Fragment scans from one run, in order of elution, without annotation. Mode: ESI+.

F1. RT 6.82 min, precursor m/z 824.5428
255.2312 [1.8]
595.3265 [1.7]
820.5875 [2.5]
824.5434 [100.0]

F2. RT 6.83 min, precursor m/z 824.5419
255.2348 [2.6]
256.2330 [1.8]
595.3331 [2.0]
820.5892 [2.6]
821.4943 [1.4]
824.5430 [100.0]

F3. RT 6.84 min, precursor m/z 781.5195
779.5131 [100.0]
781.5195 [12.4]

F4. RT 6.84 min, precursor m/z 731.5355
89.0597 [5.0]
133.0860 [8.2]
177.1120 [3.2]
255.2322 [100.0]
256.2368 [20.1]
257.2393 [2.2]
507.2771 [3.4]
713.5065 [9.2]
714.4999 [2.1]
731.5351 [22.8]

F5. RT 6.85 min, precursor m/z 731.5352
89.0597 [6.5]
133.0869 [6.8]
177.1119 [2.4]
255.2322 [100.0]
256.2347 [20.2]
507.2784 [3.7]
713.5037 [11.1]
714.5104 [5.8]
731.5348 [37.9]

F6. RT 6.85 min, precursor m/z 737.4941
735.4877 [100.0]
737.4949 [11.1]

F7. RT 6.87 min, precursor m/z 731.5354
89.0588 [5.5]
133.0855 [6.1]
177.1141 [2.2]
255.2321 [100.0]
256.2345 [19.9]
507.2779 [3.3]
713.5049 [9.2]
714.5099 [2.6]
731.5350 [25.0]

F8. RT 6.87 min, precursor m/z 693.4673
691.4603 [100.0]
693.4673 [10.4]

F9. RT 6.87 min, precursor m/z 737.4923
735.4871 [100.0]
737.4933 [10.4]

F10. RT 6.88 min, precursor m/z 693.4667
691.4605 [100.0]
693.4674 [10.5]

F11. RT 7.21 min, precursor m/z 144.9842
121.9660 [100.0]
123.9643 [2.1]
131.9613 [27.9]
144.9815 [30.7]

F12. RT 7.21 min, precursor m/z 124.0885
99.9472 [11.1]
105.9549 [16.4]
113.9666 [12.4]
124.0861 [100.0]

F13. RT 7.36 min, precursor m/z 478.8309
89.0586 [11.1]
95.0817 [4.8]
133.0866 [3.5]
134.0915 [3.7]
143.9857 [3.4]
177.1146 [7.2]
199.1281 [4.6]
239.2373 [9.0]
283.2636 [100.0]
284.2639 [9.3]

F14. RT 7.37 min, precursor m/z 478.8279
85.0995 [6.3]
89.0582 [16.1]
95.0809 [6.1]
133.0860 [4.8]
151.1515 [5.1]
200.0529 [4.6]
239.2368 [12.8]
283.2654 [100.0]
284.2660 [10.7]
285.2661 [6.8]

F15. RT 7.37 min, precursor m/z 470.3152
95.0840 [5.5]
97.0675 [5.2]
144.0751 [6.4]
239.2370 [9.0]
283.2649 [100.0]
284.2700 [15.9]
307.7280 [5.9]
327.2770 [6.4]
467.2933 [5.5]
470.3186 [12.8]

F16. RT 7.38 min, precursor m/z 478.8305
89.0618 [15.8]
171.1373 [8.5]
210.1189 [6.6]
283.2636 [100.0]
284.2681 [10.9]
285.2728 [14.9]
361.1972 [7.1]
423.2487 [7.8]
458.3468 [8.0]
470.3242 [8.3]

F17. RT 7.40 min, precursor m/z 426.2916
106.0477 [20.3]
110.1069 [19.5]
136.0099 [18.8]
159.1144 [18.0]
171.0675 [25.8]
219.1215 [29.7]
221.1325 [21.1]
222.2436 [27.3]
283.2632 [100.0]
284.2678 [16.4]

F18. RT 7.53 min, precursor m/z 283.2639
85.1019 [3.5]
97.1029 [4.1]
123.1199 [3.0]
190.8775 [3.6]
195.1167 [2.9]
198.8440 [5.1]
210.2122 [5.5]
259.8977 [3.7]
281.2716 [4.5]
283.2660 [100.0]

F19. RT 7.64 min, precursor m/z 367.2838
95.0763 [2.6]
117.0900 [2.6]
179.0841 [2.9]
183.1910 [4.7]
207.0995 [3.5]
214.8800 [3.6]
268.3017 [3.0]
343.2841 [3.8]
365.1856 [3.6]
367.2856 [100.0]

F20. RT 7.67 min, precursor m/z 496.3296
87.0409 [19.6]
89.0588 [44.4]
104.1086 [15.1]
155.1011 [34.2]
254.1450 [28.4]
283.2652 [15.6]
373.2232 [24.4]
373.7101 [16.0]
442.9474 [17.3]
496.3298 [100.0]

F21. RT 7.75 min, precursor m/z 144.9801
121.9658 [100.0]
123.9645 [3.1]
131.9612 [29.5]
144.9822 [40.9]

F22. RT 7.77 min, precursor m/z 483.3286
117.0922 [8.6]
175.1302 [11.5]
209.1926 [6.9]
228.2271 [7.6]
241.2511 [8.6]
283.1761 [8.3]
481.1023 [8.3]
481.2688 [8.1]
481.3479 [56.9]
483.3321 [100.0]

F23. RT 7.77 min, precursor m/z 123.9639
78.0309 [3.8]
96.0433 [4.4]
121.9734 [6.9]
123.9647 [100.0]

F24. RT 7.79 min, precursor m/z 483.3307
80.9479 [6.8]
91.0726 [8.6]
127.0872 [6.8]
188.1109 [9.1]
227.1088 [7.1]
381.2927 [7.1]
381.3434 [7.3]
425.2065 [7.8]
481.3517 [100.0]
483.3349 [29.9]

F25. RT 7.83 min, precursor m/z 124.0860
105.9506 [11.4]
121.9649 [11.0]
124.0875 [100.0]

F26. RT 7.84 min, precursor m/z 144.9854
121.9658 [100.0]
122.9701 [2.0]
123.9651 [3.3]
131.9614 [29.2]
144.9821 [30.8]

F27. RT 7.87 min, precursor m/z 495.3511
89.0572 [8.3]
102.0698 [8.3]
133.0800 [5.6]
177.1123 [8.3]
184.0748 [6.6]
199.1273 [8.1]
271.1646 [6.1]
298.2831 [6.7]
311.2938 [100.0]
312.2934 [13.6]

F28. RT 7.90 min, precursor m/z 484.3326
81.0697 [14.9]
133.0856 [13.4]
144.0792 [10.5]
188.1002 [16.0]
255.2417 [10.5]
311.2611 [10.7]
311.2949 [100.0]
312.2990 [23.6]
481.2758 [13.1]
481.3456 [10.7]

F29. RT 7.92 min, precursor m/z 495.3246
89.0600 [4.0]
131.0687 [2.0]
133.0856 [8.4]
177.1132 [4.6]
243.1510 [1.7]
265.1671 [2.5]
267.2680 [1.6]
311.2954 [39.3]
312.2996 [14.0]
495.3253 [100.0]

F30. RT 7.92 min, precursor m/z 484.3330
89.0599 [12.3]
133.0843 [7.1]
173.1557 [6.3]
249.2581 [5.4]
267.2614 [5.8]
311.2938 [100.0]
312.2990 [23.2]
313.3017 [12.1]
427.2783 [5.2]
481.3469 [5.0]

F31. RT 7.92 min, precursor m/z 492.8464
89.0581 [17.9]
133.0848 [38.7]
146.1061 [7.1]
166.0870 [7.1]
221.1422 [7.3]
232.1299 [11.8]
265.1672 [7.9]
311.2945 [100.0]
312.2960 [26.5]
313.3004 [11.1]

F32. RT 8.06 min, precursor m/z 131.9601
86.0967 [15.2]
103.9505 [4.8]
121.9650 [100.0]
123.9644 [3.6]
131.9636 [16.8]

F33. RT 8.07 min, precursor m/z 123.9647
122.9649 [3.3]
123.1903 [2.6]
123.9640 [100.0]
124.0870 [58.2]
124.2354 [2.9]

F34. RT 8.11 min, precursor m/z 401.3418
89.0602 [6.5]
107.0874 [7.1]
131.0835 [9.6]
163.1133 [10.7]
166.0132 [6.9]
175.1075 [13.2]
300.1718 [8.0]
383.3201 [12.1]
399.3096 [15.4]
401.3445 [100.0]

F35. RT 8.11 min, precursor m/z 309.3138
81.0681 [11.5]
95.0862 [12.8]
128.9412 [8.3]
153.0575 [9.6]
179.1473 [14.7]
186.0135 [11.9]
239.2377 [11.5]
270.2762 [9.6]
272.8856 [11.5]
309.3108 [100.0]

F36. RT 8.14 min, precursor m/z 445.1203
149.0943 [16.0]
163.1111 [25.7]
165.0927 [100.0]
341.0172 [15.7]
359.0298 [18.1]
361.0271 [17.5]
427.3550 [18.4]
428.3640 [20.8]
429.0831 [54.4]
430.0898 [23.6]

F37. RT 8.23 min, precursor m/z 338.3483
135.1166 [3.8]
139.1469 [2.3]
156.9053 [2.7]
163.1483 [2.6]
256.2512 [2.5]
258.8645 [2.6]
298.3116 [100.0]
299.3136 [19.4]
321.2906 [2.5]
321.3160 [4.2]

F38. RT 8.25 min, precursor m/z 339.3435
97.0995 [8.0]
110.8860 [3.5]
117.0684 [4.1]
128.1087 [3.2]
131.1205 [3.3]
142.1238 [3.8]
156.1362 [3.3]
182.0492 [4.7]
298.3106 [100.0]
299.3125 [19.8]

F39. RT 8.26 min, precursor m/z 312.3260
102.9044 [6.7]
123.0978 [7.0]
135.0987 [7.4]
161.0965 [7.2]
165.0455 [8.5]
183.1815 [8.7]
207.0621 [6.5]
310.2860 [8.1]
310.3161 [7.0]
312.3282 [100.0]

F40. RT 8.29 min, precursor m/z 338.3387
83.0845 [13.6]
103.0802 [12.2]
126.0984 [9.2]
139.0968 [9.5]
148.1226 [9.5]
255.2565 [11.2]
298.3156 [10.2]
321.3049 [10.2]
322.3272 [9.8]
338.3421 [100.0]

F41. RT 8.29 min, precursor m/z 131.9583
86.0962 [12.2]
103.9611 [3.7]
107.9449 [3.3]
121.9653 [100.0]
131.9604 [22.9]

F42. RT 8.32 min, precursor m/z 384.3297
81.0668 [6.3]
186.9625 [4.1]
203.1790 [7.3]
338.3402 [30.2]
339.3489 [21.3]
356.7961 [5.2]
367.3443 [8.4]
382.2615 [5.6]
382.4460 [4.3]
384.3273 [100.0]

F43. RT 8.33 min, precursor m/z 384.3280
113.0647 [6.5]
128.1055 [3.8]
133.0857 [3.4]
197.1208 [3.7]
249.2391 [3.7]
338.2584 [5.9]
338.3486 [24.4]
339.3396 [9.0]
341.1593 [7.4]
384.3306 [100.0]

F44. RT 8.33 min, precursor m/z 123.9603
122.9668 [2.7]
123.0891 [4.9]
123.9639 [100.0]
124.0866 [64.9]

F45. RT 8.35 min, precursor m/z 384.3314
161.1343 [3.9]
191.1802 [3.4]
198.1863 [3.5]
201.1612 [2.8]
326.3216 [3.4]
338.3531 [3.6]
339.3460 [3.0]
341.1900 [4.7]
381.9157 [3.4]
384.3317 [100.0]

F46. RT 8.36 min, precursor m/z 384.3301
113.0975 [6.2]
161.9678 [4.4]
198.8849 [5.6]
247.2403 [7.2]
339.3454 [5.8]
341.1943 [5.0]
345.0743 [5.0]
382.3221 [6.8]
382.4359 [5.4]
384.3322 [100.0]

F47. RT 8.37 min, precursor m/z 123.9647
83.0617 [6.8]
105.9554 [4.0]
123.9650 [100.0]

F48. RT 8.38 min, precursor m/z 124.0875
110.9479 [4.3]
124.0865 [100.0]

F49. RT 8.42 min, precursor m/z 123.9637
82.9377 [6.1]
83.0589 [3.1]
107.0730 [2.7]
123.9636 [100.0]

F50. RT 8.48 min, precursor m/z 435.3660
98.9845 [100.0]
116.9948 [11.6]
123.1148 [8.5]
180.0836 [6.8]
181.9837 [13.1]
186.2226 [8.3]
212.9695 [8.7]
301.0994 [7.2]
433.2917 [22.5]
435.3673 [12.7]

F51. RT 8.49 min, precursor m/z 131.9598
86.0958 [12.6]
103.9561 [4.6]
117.0655 [2.4]
121.9657 [100.0]
131.9610 [18.4]

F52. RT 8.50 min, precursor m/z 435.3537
98.9846 [100.0]
116.9959 [8.8]
151.0947 [9.4]
157.1085 [9.1]
209.1103 [12.9]
267.1676 [10.8]
384.7635 [9.6]
418.3086 [10.5]
433.0385 [11.1]
433.2849 [13.7]

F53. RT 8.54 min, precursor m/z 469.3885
144.9337 [1.3]
361.2039 [1.2]
449.3300 [1.5]
451.3484 [1.2]
452.1515 [1.6]
452.7729 [1.8]
454.1163 [1.2]
467.3324 [4.0]
467.5447 [1.2]
469.3868 [100.0]

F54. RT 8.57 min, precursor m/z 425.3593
86.0954 [2.9]
133.0846 [3.0]
203.1261 [2.5]
268.0956 [2.5]
376.3523 [2.9]
384.7372 [3.0]
405.3716 [2.5]
420.4255 [2.4]
423.3062 [6.3]
425.3614 [100.0]

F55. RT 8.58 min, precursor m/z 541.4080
81.0323 [6.7]
133.0860 [6.7]
159.0550 [6.7]
206.1179 [6.9]
244.1697 [12.7]
282.2821 [12.1]
283.2834 [16.5]
538.5437 [14.6]
539.2726 [7.7]
541.4106 [100.0]

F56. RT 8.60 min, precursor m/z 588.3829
117.0928 [17.3]
175.1293 [10.1]
227.1985 [55.0]
228.2016 [10.4]
558.0170 [10.7]
585.4299 [13.3]
585.9052 [22.8]
586.0525 [23.3]
586.4130 [14.4]
588.3857 [100.0]

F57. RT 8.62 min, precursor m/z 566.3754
227.2013 [84.4]
228.2069 [19.0]
267.0089 [11.0]
282.2782 [35.7]
299.3020 [24.6]
310.3122 [41.7]
327.3351 [13.3]
501.5673 [11.6]
563.3992 [13.9]
566.3729 [100.0]

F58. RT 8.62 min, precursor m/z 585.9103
117.0927 [13.8]
124.0776 [13.8]
144.1031 [10.7]
184.1696 [11.7]
227.1990 [100.0]
309.2718 [17.6]
551.5109 [12.1]
558.0168 [28.3]
559.0160 [12.4]
582.8624 [29.3]

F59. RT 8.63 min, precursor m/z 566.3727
117.0895 [6.7]
166.0961 [5.5]
227.2019 [24.0]
233.1734 [6.5]
282.2799 [9.7]
310.3095 [15.2]
327.3395 [4.4]
328.3378 [4.2]
564.3863 [4.9]
566.3727 [100.0]

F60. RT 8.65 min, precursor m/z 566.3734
227.2028 [15.2]
228.2079 [4.5]
282.2792 [12.3]
283.2795 [5.2]
299.3068 [3.6]
309.2830 [4.2]
309.3249 [9.9]
310.3072 [15.2]
564.3788 [3.8]
566.3736 [100.0]

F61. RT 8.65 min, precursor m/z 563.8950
183.1736 [20.5]
227.1969 [33.6]
282.2801 [63.7]
309.3271 [21.2]
310.3103 [51.4]
515.3234 [27.0]
560.3736 [23.9]
561.3316 [100.0]
562.3282 [57.1]
563.9006 [28.6]

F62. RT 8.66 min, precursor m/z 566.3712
193.1136 [4.8]
227.2006 [31.4]
282.2825 [22.1]
283.2808 [10.3]
291.2258 [6.1]
310.3099 [16.7]
311.3179 [7.2]
563.8941 [5.7]
564.4099 [7.5]
566.3726 [100.0]

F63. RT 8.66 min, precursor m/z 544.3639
89.0586 [12.4]
227.2014 [14.9]
255.2307 [16.2]
283.2714 [11.1]
311.2945 [14.6]
399.3017 [9.8]
477.2536 [18.1]
541.3844 [14.6]
541.8847 [9.2]
544.3599 [100.0]

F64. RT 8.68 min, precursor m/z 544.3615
89.0601 [7.4]
168.1073 [7.9]
171.1435 [7.4]
204.0693 [7.9]
227.0654 [7.4]
227.1982 [18.7]
244.1721 [9.5]
441.3157 [11.5]
541.8735 [7.7]
544.3601 [100.0]

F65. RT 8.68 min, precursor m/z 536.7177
81.0333 [16.3]
89.0617 [24.3]
99.0831 [20.3]
117.0949 [26.6]
175.1339 [35.9]
282.2809 [100.0]
284.2922 [16.6]
299.3106 [15.9]
339.3247 [72.4]
340.3334 [21.6]

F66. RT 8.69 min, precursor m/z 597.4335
81.0322 [3.3]
87.0427 [3.6]
115.1120 [2.8]
117.0915 [3.2]
301.2144 [2.4]
310.3131 [2.5]
311.2910 [2.7]
311.3189 [2.4]
595.3793 [2.5]
597.4330 [100.0]

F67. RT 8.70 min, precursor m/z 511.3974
81.0327 [3.3]
133.0845 [3.2]
222.1396 [3.6]
256.2649 [3.2]
279.2258 [3.3]
282.2750 [5.2]
427.4254 [3.3]
508.8598 [5.2]
509.2429 [4.4]
511.4016 [100.0]

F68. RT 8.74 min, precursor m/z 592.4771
87.0421 [40.4]
117.0876 [50.3]
171.1366 [100.0]
172.1441 [47.7]
199.1709 [60.3]
227.1996 [74.8]
255.2317 [85.4]
310.3102 [90.1]
327.3353 [64.9]
589.3936 [41.1]

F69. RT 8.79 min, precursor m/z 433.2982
98.9838 [100.0]
179.0026 [20.5]
180.9772 [15.5]
196.9742 [13.1]
197.0108 [23.0]
198.9946 [18.0]
213.0072 [14.8]
230.0030 [17.3]
283.0862 [14.0]
433.3043 [78.7]

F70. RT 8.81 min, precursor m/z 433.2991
98.9837 [90.4]
179.0013 [33.4]
180.0017 [17.0]
194.9914 [19.3]
197.0121 [14.9]
198.9891 [11.6]
213.0072 [18.5]
228.9998 [19.3]
249.0793 [14.2]
433.3023 [100.0]

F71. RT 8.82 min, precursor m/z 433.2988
98.9825 [47.9]
164.9894 [11.9]
179.0033 [31.1]
180.9823 [18.5]
194.9925 [32.0]
197.0110 [44.3]
198.9916 [12.0]
210.9909 [15.0]
228.9989 [17.9]
433.2990 [100.0]

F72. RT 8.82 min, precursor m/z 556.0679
87.0465 [14.7]
117.0916 [100.0]
175.1341 [40.7]
195.8051 [14.7]
215.1450 [12.0]
233.1741 [17.1]
291.2135 [14.7]
553.3560 [18.8]
553.4125 [41.6]
554.4116 [39.8]

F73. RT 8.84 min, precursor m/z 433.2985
98.9837 [68.6]
164.9860 [28.2]
179.0018 [60.2]
180.9789 [24.8]
194.9981 [42.8]
197.0080 [39.2]
198.9901 [28.2]
210.9892 [17.8]
213.0102 [32.2]
433.3012 [100.0]

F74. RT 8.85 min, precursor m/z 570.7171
81.0312 [28.9]
146.1111 [17.2]
185.1290 [10.6]
186.1252 [21.2]
284.2971 [15.8]
355.2640 [10.9]
551.5326 [11.7]
567.3727 [10.3]
568.5709 [15.5]
570.7163 [100.0]

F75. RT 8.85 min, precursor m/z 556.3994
81.0307 [23.9]
117.0909 [100.0]
175.1329 [69.6]
186.1250 [20.8]
215.1459 [32.3]
233.1702 [34.2]
244.1669 [15.8]
291.2170 [19.9]
553.2850 [21.1]
554.4387 [18.6]

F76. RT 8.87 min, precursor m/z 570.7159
108.0833 [7.3]
117.0922 [16.8]
233.1795 [11.7]
284.2979 [8.2]
305.8739 [7.7]
313.3291 [7.5]
563.3889 [13.3]
568.3934 [7.1]
568.4517 [7.7]
570.7226 [100.0]

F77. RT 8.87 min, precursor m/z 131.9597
80.9372 [2.3]
97.0078 [2.4]
107.0130 [2.8]
108.9451 [2.3]
121.9657 [100.0]
123.9642 [12.2]
131.9618 [31.9]

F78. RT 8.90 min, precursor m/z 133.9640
86.0911 [3.7]
89.0589 [3.2]
100.9466 [6.7]
116.0686 [4.9]
122.9773 [4.8]
123.9634 [100.0]
131.9636 [4.9]

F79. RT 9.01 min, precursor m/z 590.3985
175.1309 [10.7]
186.1248 [44.8]
247.8260 [16.3]
273.1852 [11.6]
302.2092 [18.2]
310.3075 [23.3]
587.5497 [44.3]
588.5523 [15.8]
588.8835 [16.9]
590.4017 [100.0]

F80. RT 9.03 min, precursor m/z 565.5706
117.0892 [18.2]
175.1313 [22.7]
281.2947 [19.5]
282.2808 [48.1]
283.2838 [8.8]
299.3059 [16.1]
309.3267 [8.1]
310.3105 [44.7]
327.3402 [6.6]
565.5669 [100.0]

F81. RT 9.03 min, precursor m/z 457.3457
183.0807 [5.3]
208.9902 [7.8]
280.3141 [6.4]
289.1499 [7.0]
339.1360 [5.3]
454.5269 [5.6]
455.2958 [5.3]
455.3310 [5.9]
455.3649 [13.1]
457.3392 [100.0]

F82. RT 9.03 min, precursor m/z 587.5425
117.0918 [50.2]
175.1346 [38.6]
195.1257 [15.0]
475.9919 [15.0]
494.0286 [17.6]
505.3405 [16.3]
573.4656 [16.7]
584.4814 [20.6]
585.4623 [49.8]
587.5421 [100.0]

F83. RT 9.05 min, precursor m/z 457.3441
117.0900 [5.5]
190.9003 [7.1]
197.1001 [4.0]
206.1607 [3.5]
290.1026 [4.0]
343.1730 [4.1]
411.2767 [8.4]
454.3969 [3.5]
455.3324 [9.4]
457.3425 [100.0]

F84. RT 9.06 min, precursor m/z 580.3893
87.0454 [25.3]
175.1322 [27.8]
186.1237 [13.4]
233.1779 [22.1]
255.2312 [25.3]
282.2812 [19.1]
310.3089 [26.8]
324.2894 [26.8]
447.3036 [16.8]
580.3875 [100.0]

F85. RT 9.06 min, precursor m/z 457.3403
156.1130 [8.3]
165.0834 [5.0]
193.1204 [5.8]
289.1588 [4.5]
327.3487 [4.5]
370.3217 [5.2]
454.1977 [8.1]
455.2280 [10.1]
455.3504 [6.5]
457.3419 [100.0]

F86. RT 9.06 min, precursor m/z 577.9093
117.0886 [100.0]
175.1357 [41.6]
186.1246 [48.2]
215.1460 [60.8]
227.2031 [42.8]
255.2270 [41.0]
282.2788 [46.4]
324.2899 [53.6]
567.6215 [30.1]
575.4105 [44.0]

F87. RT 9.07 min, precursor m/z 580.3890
81.0307 [15.9]
117.0903 [14.3]
186.1235 [12.0]
215.1486 [16.0]
228.2055 [11.0]
244.1686 [10.7]
310.3103 [13.4]
331.2166 [11.1]
578.4019 [11.4]
580.3871 [100.0]

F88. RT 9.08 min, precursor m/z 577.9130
95.0879 [33.5]
117.0927 [100.0]
175.1318 [50.6]
186.1261 [50.0]
227.1978 [52.9]
282.2809 [73.5]
293.7092 [28.8]
575.3791 [48.8]
575.4080 [52.3]
577.9056 [56.5]

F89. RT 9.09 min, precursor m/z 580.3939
117.0908 [29.5]
186.1264 [16.9]
215.1499 [10.3]
244.1608 [12.2]
273.1942 [9.9]
282.2842 [12.3]
296.2585 [9.9]
302.2155 [13.8]
310.3116 [15.5]
580.3875 [100.0]

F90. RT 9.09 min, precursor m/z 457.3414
109.1040 [7.8]
162.0522 [6.6]
178.1229 [8.6]
190.8947 [8.6]
275.1737 [6.4]
285.8084 [6.1]
289.1529 [10.0]
369.2215 [6.9]
441.3466 [7.8]
457.3474 [100.0]

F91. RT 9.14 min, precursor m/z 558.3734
87.0429 [26.7]
109.0995 [14.4]
124.0869 [21.2]
135.0991 [16.5]
203.1259 [35.6]
457.3237 [15.7]
489.1381 [16.5]
555.4357 [19.1]
556.3990 [25.4]
558.3768 [100.0]

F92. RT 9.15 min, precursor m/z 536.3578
101.0719 [22.7]
267.1593 [8.6]
281.3080 [23.0]
282.2813 [100.0]
283.2817 [23.3]
309.8103 [8.6]
370.4323 [9.1]
371.1505 [9.1]
533.3932 [11.0]
534.5369 [11.5]

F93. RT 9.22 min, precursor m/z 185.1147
83.0867 [5.7]
96.0843 [5.2]
114.0606 [4.4]
117.9757 [5.2]
125.1203 [4.2]
127.0099 [5.0]
161.9663 [3.8]
162.9949 [5.9]
163.9401 [4.0]
185.1158 [100.0]

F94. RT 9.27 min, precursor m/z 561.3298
281.2962 [6.3]
282.2804 [100.0]
299.3019 [10.4]
309.3283 [17.8]
310.3118 [87.0]
327.3442 [14.8]
515.3208 [6.2]
515.3630 [4.5]
559.3809 [49.3]
559.4942 [11.5]

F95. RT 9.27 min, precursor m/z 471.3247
81.0685 [5.8]
107.0702 [7.0]
128.0596 [5.2]
135.0275 [5.4]
226.2186 [6.2]
262.8394 [5.8]
383.3239 [5.4]
457.3822 [6.2]
469.3174 [7.6]
471.3282 [100.0]

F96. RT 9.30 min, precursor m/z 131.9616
86.0973 [10.0]
121.9653 [100.0]
122.9657 [2.8]
131.9626 [24.4]

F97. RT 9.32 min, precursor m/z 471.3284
82.9442 [5.4]
89.0622 [6.1]
172.1202 [4.8]
175.1336 [6.7]
277.7329 [5.9]
468.2518 [5.4]
468.4184 [5.0]
469.3693 [10.9]
469.4263 [10.0]
471.3326 [100.0]

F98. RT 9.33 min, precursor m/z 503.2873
89.0601 [8.5]
167.1090 [7.2]
171.0630 [10.3]
198.0857 [9.5]
304.1246 [7.2]
431.3773 [12.6]
454.4078 [8.2]
457.2758 [30.8]
501.3405 [23.8]
503.2804 [100.0]

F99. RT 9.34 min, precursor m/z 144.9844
121.9657 [100.0]
123.9638 [3.0]
131.9615 [29.1]
144.9817 [40.8]

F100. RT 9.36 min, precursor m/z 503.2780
137.9483 [7.4]
218.0229 [6.1]
261.1212 [6.0]
304.7136 [7.6]
457.2808 [7.8]
461.0922 [5.4]
501.3253 [8.1]
501.3716 [18.4]
501.4760 [7.2]
503.2840 [100.0]

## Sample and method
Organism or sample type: Homo sapiens
Instrument: maXis impact HD
Material: stool (fecal swab)
Extract: 90% ethanol-water
Method: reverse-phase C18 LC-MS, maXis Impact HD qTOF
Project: American Gut Phase 1 - Metabolomics
